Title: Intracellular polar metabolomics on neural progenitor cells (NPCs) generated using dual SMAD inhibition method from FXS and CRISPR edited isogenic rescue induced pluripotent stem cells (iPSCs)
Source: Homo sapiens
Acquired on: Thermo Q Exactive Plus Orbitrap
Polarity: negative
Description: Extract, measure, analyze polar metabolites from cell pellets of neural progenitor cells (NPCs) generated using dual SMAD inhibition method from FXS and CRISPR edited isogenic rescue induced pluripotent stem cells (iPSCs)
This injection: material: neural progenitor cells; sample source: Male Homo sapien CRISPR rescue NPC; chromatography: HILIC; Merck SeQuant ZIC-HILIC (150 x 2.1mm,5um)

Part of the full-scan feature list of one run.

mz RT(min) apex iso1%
124.039 7.45 1.5e6 -
129.031 7.45 9.7e5 -
330.919 7.47 1.4e6 29
285.046 7.48 3.2e6 5
217.048 7.50 2.3e7 7
181.071 7.50 5.1e6 7
96.968 7.50 3.0e6 -
129.892 7.50 1.5e6 -
131.889 7.50 1.4e6 -
133.050 7.52 1.1e6 -
406.903 7.52 1.0e6 21
165.039 7.54 1.3e6 5
302.066 7.57 7.0e6 12
258.921 7.57 1.4e6 -
96.968 7.59 3.9e6 -
98.966 7.59 1.3e6 -
197.022 7.61 9.4e5 -
92.927 7.64 2.3e6 -
310.902 7.64 1.1e6 -
292.892 7.64 9.8e5 -
130.888 7.66 1.4e7 -
128.891 7.66 1.3e7 13
132.885 7.66 6.1e6 11
94.924 7.66 1.7e6 -
176.056 7.66 1.1e6 -
73.028 7.66 1.1e6 -
117.018 7.69 9.1e6 7
232.924 7.69 7.2e6 -
286.912 7.69 5.5e6 -
288.909 7.69 2.4e6 -
308.099 7.69 2.4e6 13
312.908 7.69 1.3e6 26
233.924 7.69 1.0e6 14
133.013 7.71 2.6e6 5
129.031 7.71 1.9e6 -
275.054 7.71 1.2e6 11
215.032 7.73 3.7e7 7
113.023 7.73 2.0e6 -
162.838 7.73 9.2e5 -
106.040 7.76 1.2e7 5
132.056 7.76 2.8e6 7
145.051 7.76 2.7e6 -
109.039 7.76 2.6e6 -
83.024 7.76 2.4e6 -
133.051 7.76 1.7e6 -
197.807 7.76 1.5e6 -
91.029 7.76 1.4e6 -
121.051 7.76 1.4e6 -
122.035 7.76 1.3e6 -
163.061 7.76 1.3e6 -
148.051 7.76 1.3e6 -
92.024 7.76 1.3e6 -
136.050 7.76 1.2e6 -
157.051 7.76 1.2e6 -
134.035 7.76 1.1e6 -
195.810 7.76 1.1e6 -
171.067 7.76 9.9e5 -
130.040 7.76 9.6e5 -
226.996 7.76 1.9e6 -
89.023 7.78 3.4e6 -
125.023 7.78 3.2e6 -
134.046 7.81 3.8e7 -
94.979 7.81 1.9e7 -
161.045 7.81 1.2e7 -
131.034 7.81 3.2e6 -
118.050 7.85 6.8e6 4
113.023 7.85 2.3e6 -
101.023 7.85 1.7e6 -
195.050 7.88 5.5e6 7
85.028 7.90 1.1e6 -
133.051 7.90 1.1e6 -
154.061 7.92 3.0e6 6
117.018 7.95 4.3e6 -
125.023 7.95 3.4e6 -
139.983 7.95 2.2e6 -
94.979 7.97 2.4e7 -
133.013 7.97 1.7e6 -
95.979 7.97 1.2e6 -
88.039 8.00 6.1e6 -
172.957 8.02 6.0e6 -
143.034 8.02 1.6e6 -
113.023 8.04 3.2e6 -
124.039 8.04 2.8e6 -
154.946 8.04 2.5e6 -
85.028 8.04 1.3e6 -
179.055 8.04 1.3e6 -
127.050 8.04 1.3e6 -
131.034 8.07 2.9e6 -
71.012 8.07 1.3e6 -
192.087 8.07 9.5e5 8
158.045 8.09 1.7e6 5
176.055 8.09 1.5e6 8
108.011 8.09 1.1e6 -
94.979 8.11 2.7e7 -
175.024 8.11 1.4e7 -
101.023 8.11 2.2e6 -
95.979 8.11 1.5e6 -
96.976 8.11 9.9e5 -
124.006 8.14 4.3e6 -
325.125 8.14 1.9e6 14
